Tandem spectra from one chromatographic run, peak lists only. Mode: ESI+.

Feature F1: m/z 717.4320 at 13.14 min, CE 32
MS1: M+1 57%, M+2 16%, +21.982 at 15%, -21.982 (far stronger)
381.2011 | 999
661.4038 | 59
399.1586 | 23

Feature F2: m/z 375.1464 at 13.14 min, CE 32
357.1751 | 999
267.0908 | 382
249.0807 | 312
261.0802 | 103
56.9652 | 76
153.0205 | 55
167.0371 | 48
248.0734 | 45
181.0586 | 42
275.0981 | 41
171.0684 | 41
107.1458 | 39
85.9344 | 35

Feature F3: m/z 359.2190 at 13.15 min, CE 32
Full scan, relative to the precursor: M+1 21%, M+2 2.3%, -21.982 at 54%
359.2191 | 999
341.2074 | 7

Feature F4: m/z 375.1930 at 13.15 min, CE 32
357.1730 | 999
267.0889 | 276
279.0881 | 134
261.0819 | 116
56.9652 | 111
171.0683 | 94
249.0787 | 90
343.2445 | 75
293.1061 | 62
247.0605 | 47
237.0430 | 46
189.0799 | 45
285.0904 | 41
185.0471 | 37
291.0924 | 35
167.0380 | 32
243.0316 | 32
339.1612 | 32

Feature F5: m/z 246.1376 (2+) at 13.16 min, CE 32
183.9120 | 999
246.1387 | 731
99.0803 | 612
217.9546 | 547
375.1839 | 442
393.1939 | 441
199.9439 | 410
197.1016 | 400
188.0966 | 373
213.9600 | 337
173.0477 | 318
201.9225 | 213
231.9678 | 205
237.1315 | 199
185.9277 | 170
189.0844 | 136
203.9389 | 126
277.1122 | 121

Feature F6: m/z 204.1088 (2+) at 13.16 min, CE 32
188.0957 | 999
197.1010 | 605
175.1065 | 302
148.0837 | 276
179.0914 | 236
134.0686 | 223
186.1345 | 184
204.1084 | 172
159.1165 | 158
120.0889 | 154
195.1045 | 148
162.1358 | 144
188.5964 | 144
105.0698 | 133
147.0802 | 131
106.0731 | 127
133.0647 | 111
197.6028 | 110

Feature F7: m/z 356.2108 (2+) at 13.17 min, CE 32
375.1838 | 999
393.1955 | 810
301.2156 | 478
319.2271 | 269
159.1173 | 181
376.1888 | 149
205.1220 | 112
394.1986 | 107
203.1426 | 105
273.2227 | 102
283.2073 | 99
187.1119 | 94
71.0858 | 69
302.2229 | 67
99.0801 | 64
169.1007 | 63
393.0901 | 60
411.2052 | 59

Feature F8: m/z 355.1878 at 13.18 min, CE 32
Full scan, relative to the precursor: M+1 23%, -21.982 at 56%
355.1871 | 999
301.2133 | 7

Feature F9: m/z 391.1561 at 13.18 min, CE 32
377.2176 | 999
373.2386 | 509
149.0237 | 487
359.2122 | 353
277.0934 | 146

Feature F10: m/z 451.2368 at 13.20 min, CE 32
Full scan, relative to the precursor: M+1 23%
419.2096 | 999
401.2000 | 351
437.2191 | 328
331.1956 | 205
293.1062 | 140
349.2015 | 95
311.1145 | 79
351.1214 | 71
383.1848 | 65
373.1646 | 64
193.0530 | 59
80.9486 | 47
393.1856 | 43
223.9363 | 41
248.3043 | 38
56.0730 | 38

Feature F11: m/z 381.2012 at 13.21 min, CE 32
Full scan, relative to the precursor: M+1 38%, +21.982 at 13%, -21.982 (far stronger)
381.1987 | 999
379.1859 | 343
361.1771 | 100
363.1772 | 87
66.9649 | 30
80.9483 | 28

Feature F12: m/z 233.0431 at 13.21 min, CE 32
201.0449 | 999
173.0485 | 759
155.0379 | 277
219.0271 | 255
84.9597 | 212
191.0592 | 149
205.0105 | 136
189.0157 | 98
100.9910 | 98
99.0803 | 80
187.0000 | 71
219.0598 | 67
56.9650 | 54
183.0332 | 53
174.9999 | 44
171.0055 | 39
156.9900 | 31
115.0063 | 30

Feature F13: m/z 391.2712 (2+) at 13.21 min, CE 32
373.2421 | 999
149.0230 | 590
97.8029 | 226
445.3071 | 168
373.1529 | 168

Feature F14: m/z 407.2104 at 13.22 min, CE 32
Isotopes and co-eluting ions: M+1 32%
407.2068 | 999
375.1848 | 952
393.1964 | 471
357.1723 | 377
389.2109 | 305
371.1334 | 201
371.2225 | 67
303.1652 | 66
243.0456 | 59
305.1776 | 58
321.1275 | 52
119.9887 | 47
267.0861 | 44
302.8124 | 42
183.1008 | 41

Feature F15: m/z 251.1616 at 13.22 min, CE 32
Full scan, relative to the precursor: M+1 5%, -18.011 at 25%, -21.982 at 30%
251.1600 | 999
98.9840 | 320
149.0239 | 219
173.0110 | 163
161.0108 | 126
206.9783 | 101
236.9885 | 75
177.0527 | 58
188.9674 | 55
99.0796 | 55
219.0530 | 54
123.0434 | 51
219.0146 | 50
142.9996 | 48
116.9839 | 45
218.9754 | 37
174.9924 | 37
191.0185 | 35

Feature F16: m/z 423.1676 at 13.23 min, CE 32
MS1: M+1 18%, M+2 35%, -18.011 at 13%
391.1456 | 999
373.1290 | 943
409.1528 | 821
319.1219 | 510
301.1096 | 328
217.0532 | 271
235.0647 | 233
245.0473 | 228
185.0105 | 214
263.0577 | 211
302.7802 | 200
247.0626 | 198
405.1755 | 194
80.9480 | 182
358.7543 | 166
131.0009 | 160
184.0046 | 153

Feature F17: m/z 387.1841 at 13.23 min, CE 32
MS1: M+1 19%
373.1685 | 999
355.1633 | 515
183.0329 | 45
247.1049 | 38
373.2787 | 30
56.9652 | 29
279.0891 | 29
165.0221 | 28
265.1143 | 28
229.0921 | 24
80.9480 | 23

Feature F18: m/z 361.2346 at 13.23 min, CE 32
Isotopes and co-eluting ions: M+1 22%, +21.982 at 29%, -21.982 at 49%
361.2372 | 999
343.2270 | 93
84.9602 | 61
80.9478 | 54

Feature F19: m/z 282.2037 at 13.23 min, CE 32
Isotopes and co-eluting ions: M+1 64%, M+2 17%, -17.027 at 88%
282.2041 | 999
250.1779 | 852
84.9598 | 73
212.1142 | 37
200.2037 | 36
226.1306 | 34
146.0727 | 33

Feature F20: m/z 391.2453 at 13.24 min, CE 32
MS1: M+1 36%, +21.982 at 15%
391.2498 | 999
149.0236 | 536
277.0946 | 111
71.0857 | 81
377.1909 | 54
359.2094 | 51
167.0339 | 48
266.9868 | 42
78.0693 | 37
138.9266 | 33

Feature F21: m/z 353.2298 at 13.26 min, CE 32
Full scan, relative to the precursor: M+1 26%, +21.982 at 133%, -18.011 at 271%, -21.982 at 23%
353.2299 | 999
353.4330 | 8
353.0164 | 7
352.9748 | 6

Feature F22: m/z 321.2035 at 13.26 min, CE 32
321.2065 | 999
303.2231 | 513
306.9419 | 114
222.8819 | 107
204.8722 | 103
206.8911 | 102
84.9394 | 87
275.2284 | 84
215.0981 | 74
233.1095 | 68
289.1288 | 64
277.2993 | 62
80.9480 | 58

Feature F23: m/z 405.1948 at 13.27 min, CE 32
391.1567 | 999
373.1449 | 587
355.1388 | 96
243.0441 | 69
261.0567 | 63
387.2570 | 60
114.1021 | 59
359.2095 | 48
215.0531 | 48
139.0732 | 47
72.9364 | 45
213.0366 | 35
245.0620 | 35
227.0492 | 33
97.9238 | 31
81.0687 | 30
100.9431 | 29
106.1349 | 29

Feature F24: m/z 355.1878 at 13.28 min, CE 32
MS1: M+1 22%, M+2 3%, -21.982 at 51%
233.1076 | 999
245.0984 | 843
226.8506 | 322
227.0914 | 300

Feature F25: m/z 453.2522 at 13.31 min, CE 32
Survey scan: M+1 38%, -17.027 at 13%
359.1891 | 999
421.2269 | 940
439.2365 | 617
377.2007 | 280
403.2141 | 176
367.1967 | 102
385.2033 | 95
341.1808 | 60
213.0785 | 46
211.0661 | 42
391.2178 | 35
359.0850 | 28
193.0531 | 27

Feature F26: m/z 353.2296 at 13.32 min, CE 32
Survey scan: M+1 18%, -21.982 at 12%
353.2294 | 999
353.0216 | 6
353.4259 | 5

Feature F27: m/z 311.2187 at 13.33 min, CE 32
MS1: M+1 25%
311.2197 | 999
279.2125 | 54
84.9597 | 7
297.1336 | 6
296.9164 | 5

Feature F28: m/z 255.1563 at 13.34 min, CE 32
84.9598 | 999
213.0099 | 533
222.9948 | 499
241.0038 | 391
208.9782 | 353
194.9995 | 277
226.9839 | 274
164.9885 | 250
190.9672 | 170
240.9384 | 166
139.0727 | 142
196.9191 | 136
196.9564 | 131
80.9476 | 128
146.9788 | 119
182.9996 | 112
186.9346 | 95
231.0203 | 90

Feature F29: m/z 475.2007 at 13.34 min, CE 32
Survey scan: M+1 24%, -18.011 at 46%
443.1701 | 999
399.1800 | 826
461.1830 | 771
425.1602 | 592
381.1758 | 472
366.3830 | 361

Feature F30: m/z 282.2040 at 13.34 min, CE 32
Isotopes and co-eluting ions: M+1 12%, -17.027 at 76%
250.1777 | 999
84.9595 | 55
54.9071 | 44
250.2321 | 24

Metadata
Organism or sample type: Homo sapiens
MS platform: Thermo Q Exactive HF-X Orbitrap
Study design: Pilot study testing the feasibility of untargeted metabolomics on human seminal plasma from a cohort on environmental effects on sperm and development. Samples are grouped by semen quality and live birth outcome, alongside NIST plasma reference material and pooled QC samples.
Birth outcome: Live birth
Clinical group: normal semen quality
Material: seminal plasma
Run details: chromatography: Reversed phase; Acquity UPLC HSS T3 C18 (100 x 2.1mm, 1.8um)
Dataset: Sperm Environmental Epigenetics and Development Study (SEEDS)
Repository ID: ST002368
